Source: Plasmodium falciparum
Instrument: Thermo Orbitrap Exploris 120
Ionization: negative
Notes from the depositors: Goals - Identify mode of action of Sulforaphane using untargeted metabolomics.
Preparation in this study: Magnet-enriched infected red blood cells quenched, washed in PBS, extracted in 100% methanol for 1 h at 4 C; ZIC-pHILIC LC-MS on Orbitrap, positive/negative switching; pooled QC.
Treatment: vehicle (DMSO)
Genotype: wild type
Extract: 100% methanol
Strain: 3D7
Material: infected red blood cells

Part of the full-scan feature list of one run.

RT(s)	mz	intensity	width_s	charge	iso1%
631	702.080	7.6e4	19	-	-
631	1015.637	6.4e4	14	2	77
632	488.236	5.3e5	15	-	-
632	898.158	1.7e5	11	2	70
632	969.186	1.3e5	17	1	34
632	549.317	9.4e4	36	-	-
632	909.149	6.9e4	6	2	65
632	566.604	6.4e4	11	-	-
633	143.916	1.2e5	22	-	-
633	724.078	7.1e4	22	-	-
634	165.040	6.6e5	5	-	-
634	211.084	1.2e5	14	-	-
634	159.030	9.8e4	16	-	-
634	469.064	9.1e4	12	-	-
634	230.022	7.4e4	13	-	-
636	683.435	1.7e5	10	-	-
637	373.209	4.8e5	13	1	18
637	412.032	3.9e5	14	1	15
637	617.356	2.5e5	16	1	35
637	689.428	8.7e4	18	-	-
637	682.193	7.5e4	11	-	-
637	215.033	6.7e4	11	-	-
638	410.027	2.9e5	14	-	-
638	307.115	1.7e5	14	-	-
638	172.958	1.6e5	12	-	-
638	224.056	1.0e5	15	-	-
638	228.064	8.2e4	14	-	-
638	555.088	7.2e4	10	-	-
638	245.078	8.2e5	14	1	12
638	663.086	5.7e5	13	-	-
638	329.124	1.6e5	20	-	-
638	95.980	1.2e5	59	-	-
638	448.230	1.1e5	34	-	-
638	684.439	6.7e4	12	-	-
639	423.030	3.3e5	16	-	-
639	685.068	1.0e5	9	-	-
639	715.471	8.8e4	9	1	41
639	206.047	6.3e4	19	-	-
640	488.309	4.4e5	16	1	9
640	548.312	3.4e5	63	-	-
640	318.096	1.7e5	13	-	-
640	745.514	7.8e4	15	1	60
641	369.121	1.7e5	12	-	-
641	664.089	1.3e5	12	1	35
641	218.078	1.2e5	13	-	-
641	175.061	1.2e5	20	-	-
641	171.006	1.1e5	15	-	-
641	778.190	8.1e4	10	-	-
641	336.168	7.3e4	11	-	-
642	164.035	1.4e5	32	-	-
642	257.078	1.1e5	17	-	-
642	309.109	7.3e4	15	-	-
642	844.181	6.9e4	12	-	-
642	306.086	6.2e4	5	-	-
643	653.184	6.6e4	6	-	-
644	245.089	7.1e4	16	-	-
644	221.052	7.0e4	10	-	-
645	195.906	2.8e5	5	-	-
645	795.433	2.5e5	4	-	-
645	647.242	1.9e5	3	-	-
645	406.002	1.9e5	4	-	-
645	263.994	1.4e5	4	-	-
645	375.014	1.3e5	3	-	-
645	114.935	1.0e5	8	-	-
645	587.231	7.6e4	5	-	-
645	93.020	7.3e4	12	-	-
646	475.255	3.8e5	11	1	24
646	392.160	2.0e5	10	1	16
646	363.023	1.4e5	11	-	-
646	362.120	8.1e4	15	-	-
647	217.048	7.2e5	10	-	-
647	244.067	4.8e5	14	-	-
647	203.053	3.5e5	10	-	-
647	218.067	3.0e5	12	-	-
647	219.045	2.7e5	10	-	-
647	76.970	2.6e5	111	-	-
647	166.023	1.8e5	27	-	-
647	350.040	1.6e5	14	-	-
647	285.045	1.4e5	14	-	-
647	279.049	7.6e4	9	-	-
647	95.976	7.6e4	19	-	-
647	243.046	7.2e4	8	-	-
647	419.203	7.0e4	13	-	-
647	163.025	7.0e4	14	-	-
648	487.295	3.4e5	14	1	25
648	510.138	1.9e5	9	1	17
648	539.146	1.7e5	10	1	21
648	377.130	1.2e5	12	-	-
648	510.125	1.0e5	10	-	-
648	347.119	9.9e4	13	-	-
648	195.056	8.2e4	11	-	-
648	426.035	6.5e4	10	-	-
649	302.099	3.1e5	16	1	18
649	289.068	1.1e5	14	-	-
649	181.077	7.7e4	13	-	-
649	121.029	4.2e5	67	-	-
649	163.061	2.4e5	20	-	-
649	354.109	1.7e5	12	-	-
649	344.032	1.1e5	15	-	-
649	651.117	9.0e4	14	-	-
649	117.929	8.8e4	5	-	-
649	496.142	7.6e4	12	-	-
650	194.906	7.8e5	5	-	-
650	280.997	5.3e5	5	-	-
650	406.002	4.6e5	4	-	-
650	517.164	3.2e5	15	1	20
650	384.119	2.8e5	11	-	-
650	666.072	2.0e5	4	-	-
650	758.413	1.4e5	15	-	-
650	593.162	1.3e5	18	-	-
650	277.060	6.5e4	12	-	-
650	447.227	6.3e4	5	-	-
651	355.105	7.1e5	13	1	16
651	249.055	5.5e5	13	1	13
651	657.126	1.7e5	12	-	-
651	984.581	1.4e5	13	1	56
651	306.057	1.1e5	10	-	-
651	259.057	9.1e4	13	-	-
651	319.231	7.0e4	12	-	-
652	328.046	1.4e5	15	-	-
652	846.231	1.0e5	11	-	-
652	403.060	8.6e4	9	-	-
652	344.023	8.5e4	20	-	-
653	306.064	4.0e5	10	-	-
653	920.245	2.9e5	9	1	43
653	824.249	2.3e5	11	1	40
653	496.241	2.0e5	15	1	30
653	306.060	1.9e5	11	-	-
653	942.227	1.8e5	10	1	47
653	306.098	1.1e5	15	-	-
653	309.084	8.7e4	16	-	-
654	402.199	2.0e5	12	-	-
654	338.066	1.7e5	13	-	-
654	612.300	1.3e5	12	1	32
654	428.215	1.3e5	16	-	-
654	306.095	1.2e5	16	-	-
654	628.171	9.8e4	8	-	-
654	228.099	7.0e4	11	-	-
654	93.020	6.8e4	11	-	-
655	152.535	4.4e5	13	-	-
655	568.157	1.3e5	10	-	-
655	404.053	1.2e5	15	-	-
656	305.045	7.8e5	13	1	12
656	272.089	7.6e5	15	1	10
656	321.087	3.9e5	20	-	-
656	584.268	3.9e5	12	1	28
656	288.066	2.1e5	15	-	-
656	611.145	1.7e5	6	-	-
656	354.061	1.6e5	5	-	-
656	248.023	1.3e5	13	-	-
656	404.044	6.9e4	13	-	-
656	262.086	6.9e4	10	-	-
656	337.044	6.7e4	13	-	-
657	96.970	6.8e5	4	-	-
657	307.075	5.6e5	17	-	-
657	304.061	4.3e5	15	-	-
657	401.016	3.5e5	14	-	-
657	598.284	2.4e5	12	1	30
657	429.142	2.0e5	15	-	-
657	248.078	1.2e5	12	-	-
657	617.376	1.1e5	16	-	-
657	76.520	6.6e4	15	-	-
658	306.065	5.3e5	13	-	-
658	306.086	4.8e5	13	-	-
658	518.159	4.2e5	9	1	23
658	306.091	2.3e5	17	-	-
658	312.130	9.2e4	10	-	-
658	306.102	7.4e4	9	-	-
658	348.105	6.6e4	11	-	-
659	796.227	8.0e5	7	1	31
659	741.496	2.0e5	15	1	25
659	261.064	1.5e5	13	-	-
659	713.409	9.0e4	12	1	56
659	187.072	7.4e4	14	-	-
659	153.036	7.1e4	5	-	-
659	188.056	7.0e5	20	-	-
659	979.293	2.5e5	7	1	31
659	232.065	1.9e5	15	-	-
659	818.210	1.5e5	9	1	37
659	233.067	6.6e4	35	-	-
659	1001.275	6.5e4	4	-	-
660	243.062	5.6e5	14	-	-
660	306.067	4.0e5	4	-	-
660	563.311	1.6e5	10	1	38
660	225.065	1.1e5	13	-	-
660	262.070	1.1e5	12	-	-
660	229.055	7.3e4	13	-	-
660	293.099	7.2e4	15	-	-
660	701.226	6.7e4	5	-	-
660	703.408	6.5e4	13	-	-
661	118.051	6.3e5	4	-	-
661	663.412	2.9e5	8	1	35
661	511.125	2.2e5	10	-	-
661	143.108	1.8e5	167	-	-
661	423.152	1.0e5	16	-	-
661	371.066	8.8e4	12	-	-
661	694.191	8.5e4	8	-	-
662	369.121	7.3e5	6	1	17
662	191.056	3.0e5	38	-	-
662	672.209	2.4e5	7	1	27
662	368.124	1.9e5	7	-	-
662	261.080	1.3e5	5	-	-
662	855.275	1.3e5	6	-	-
662	548.191	7.9e4	6	-	-
663	310.114	6.4e5	6	1	12
663	353.090	2.9e5	13	1	22
663	242.052	2.7e5	7	-	-
663	314.136	2.2e5	9	-	-
663	280.036	2.0e5	12	-	-
663	250.093	1.7e5	12	-	-
663	426.130	1.6e5	10	-	-
663	852.272	1.6e5	7	1	31
663	195.045	1.1e5	21	-	-
663	352.093	8.4e4	11	-	-
663	261.085	6.7e4	5	-	-
664	298.114	7.5e5	6	1	11
664	228.051	6.8e5	15	-	-
664	123.902	5.0e5	14	-	-
664	304.115	4.4e5	23	-	-
664	473.239	2.5e5	6	1	25
664	125.900	1.5e5	13	-	-
664	545.188	1.4e5	6	-	-
664	313.117	1.3e5	8	-	-
664	125.899	9.1e4	16	-	-
664	620.212	8.7e4	7	-	-
664	127.897	8.2e4	18	-	-
664	201.040	7.4e4	39	-	-
664	195.059	6.3e4	8	-	-
665	313.128	3.0e5	7	-	-
665	74.025	2.0e5	15	-	-
665	122.985	1.5e5	14	-	-
665	908.318	1.4e5	5	-	-
665	493.192	6.3e4	5	-	-
666	427.126	6.2e5	12	1	21
666	725.252	5.3e5	6	1	27
666	130.062	3.0e5	13	-	-
666	359.119	2.0e5	6	-	-
666	362.122	1.8e5	7	-	-
666	242.080	1.4e5	9	-	-
666	728.254	1.4e5	6	-	-
666	254.079	1.3e5	18	-	-
666	695.244	9.2e4	8	-	-
666	95.962	8.8e4	8	-	-
666	394.142	8.4e4	8	-	-
666	905.315	8.0e4	5	-	-
666	531.157	7.5e4	5	-	-
666	301.117	6.7e4	7	-	-
666	474.115	6.5e4	6	-	-
667	310.125	1.8e5	8	-	-
667	692.241	1.5e5	12	-	-
667	487.100	1.3e5	22	-	-
667	443.121	8.1e4	15	-	-
667	542.186	6.6e4	6	-	-
668	85.029	1.8e5	14	-	-
668	136.863	1.4e5	5	-	-
668	587.231	1.0e5	8	-	-
669	193.815	5.6e5	5	-	-
669	286.079	4.3e5	24	-	-
669	278.981	3.3e5	8	-	-
669	294.051	2.1e5	12	-	-
669	196.811	2.1e5	5	-	-
669	430.160	1.6e5	10	-	-
669	764.231	1.3e5	5	-	-
669	203.799	1.2e5	5	-	-
669	83.014	9.3e4	10	-	-
669	532.171	9.3e4	6	-	-
669	95.014	8.1e4	15	-	-
670	547.169	3.2e5	12	1	28
670	581.165	2.0e5	7	-	-
670	334.126	1.4e5	11	-	-
670	761.228	1.4e5	6	-	-
670	584.168	1.1e5	6	-	-
670	179.842	9.8e4	5	-	-
670	110.976	6.9e4	9	-	-
670	398.099	3.8e5	8	-	-
670	195.045	1.5e5	15	-	-
670	274.141	1.2e5	7	-	-
670	399.095	1.1e5	14	-	-
670	185.093	8.6e4	7	-	-
671	598.382	6.0e5	15	1	40
671	563.322	5.4e5	13	1	30
671	215.027	5.0e5	4	-	-
671	369.110	2.2e5	12	-	-
671	400.096	1.1e5	7	-	-
672	161.045	7.6e5	29	1	8
672	167.837	6.4e5	27	-	-
672	134.866	3.8e5	17	-	-
672	188.963	3.2e5	9	-	-
672	146.042	2.9e5	6	-	-
672	792.155	2.7e5	9	-	-
672	203.056	2.2e5	19	-	-
672	295.094	1.7e5	13	-	-
672	173.829	1.7e5	9	-	-
672	401.101	1.7e5	8	-	-
672	548.155	1.5e5	10	-	-
672	293.196	1.3e5	22	-	-
672	546.172	1.3e5	10	-	-
672	251.096	1.1e5	6	-	-
672	441.105	1.1e5	7	-	-
672	273.029	1.0e5	8	-	-
672	200.056	9.6e4	16	-	-
672	93.020	6.5e4	12	-	-
673	457.248	8.0e5	14	1	25
673	300.120	7.5e5	14	-	-
673	329.112	6.3e5	12	1	21
673	278.188	4.6e5	18	-	-
673	170.997	3.4e5	16	-	-
673	171.832	3.2e5	13	-	-
673	191.020	3.0e5	25	-	-
673	136.863	3.0e5	9	-	-
673	321.130	2.0e5	14	-	-
673	258.038	2.0e5	8	-	-
673	225.061	1.9e5	14	-	-
673	139.007	1.5e5	23	-	-
673	279.180	1.4e5	29	-	-
673	154.933	1.1e5	10	-	-
673	476.164	8.1e4	5	-	-
673	138.860	7.5e4	10	-	-
673	277.033	7.1e4	13	-	-
673	659.231	6.5e4	6	-	-
674	824.551	2.7e5	12	-	-
674	386.130	1.8e5	14	-	-
674	146.040	1.6e5	13	-	-
674	497.227	1.4e5	13	-	-
674	213.007	1.2e5	6	-	-
674	756.141	1.0e5	7	-	-
674	149.009	1.0e5	15	-	-
674	740.158	1.0e5	8	-	-
674	387.070	9.7e4	8	-	-
674	418.166	8.8e4	14	-	-
674	122.907	7.8e4	7	-	-
675	134.865	6.4e5	34	-	-
675	146.049	3.7e5	11	-	-
675	485.279	3.3e5	9	-	-
675	152.002	3.1e5	12	-	-
675	95.976	1.8e5	9	-	-
675	300.049	1.1e5	23	-	-
675	149.045	1.1e5	18	-	-
675	215.055	9.6e4	9	-	-
676	305.216	7.6e5	26	-	-
676	489.312	6.8e5	34	-	-
676	471.263	5.6e5	14	1	31
676	597.387	5.4e5	31	-	-
676	185.057	4.1e5	14	-	-
676	491.309	4.0e5	31	-	-
676	292.203	3.2e5	22	-	-
676	215.022	2.9e5	8	-	-
676	955.689	2.1e5	4	-	-
676	631.070	1.8e5	8	-	-
676	487.326	1.8e5	12	-	-
676	205.072	1.7e5	15	-	-
676	357.134	1.3e5	10	-	-
676	616.198	1.0e5	8	-	-
676	404.086	1.0e5	9	-	-
676	309.175	6.5e4	10	-	-
677	297.022	5.8e5	13	-	-
677	293.099	1.6e5	12	-	-
677	595.044	1.6e5	9	-	-
677	825.554	1.5e5	8	-	-
677	168.029	8.2e4	15	-	-
677	266.086	7.9e4	9	-	-
678	135.895	6.5e5	4	-	-
678	315.081	5.7e5	9	1	16
678	194.906	5.5e5	5	-	-
678	132.900	3.6e5	4	-	-
678	273.038	3.4e5	10	-	-
678	278.981	3.2e5	3	-	-
678	158.847	2.7e5	5	-	-
678	248.054	2.7e5	9	-	-
678	433.132	2.5e5	11	-	-
678	137.892	1.9e5	5	-	-
678	331.046	7.6e4	7	-	-
678	375.116	6.8e4	13	-	-
678	111.009	6.6e4	14	-	-
679	595.058	5.7e5	8	-	-
679	215.023	4.3e5	29	-	-
679	558.065	3.8e5	10	-	-
679	203.067	3.5e5	15	-	-
679	217.048	2.4e5	11	-	-
679	99.926	2.2e5	5	-	-
679	346.056	2.1e5	15	-	-
679	468.128	1.9e5	12	-	-
679	146.051	1.6e5	12	-	-
679	301.124	1.3e5	14	-	-
679	146.039	9.9e4	14	-	-
679	146.052	9.6e4	10	-	-
679	272.054	9.0e4	9	-	-
679	338.066	7.8e4	10	-	-
679	365.088	7.8e4	10	-	-
679	956.693	6.4e4	13	-	-
679	146.042	4.2e5	14	-	-
679	853.052	2.6e5	12	-	-
679	504.000	2.3e5	13	-	-
679	306.219	1.9e5	12	-	-
679	634.153	1.6e5	8	-	-
679	291.083	1.0e5	5	-	-
679	436.230	9.6e4	24	-	-
679	245.043	8.6e4	9	-	-
679	733.106	6.4e4	9	-	-
680	204.005	4.8e5	15	-	-
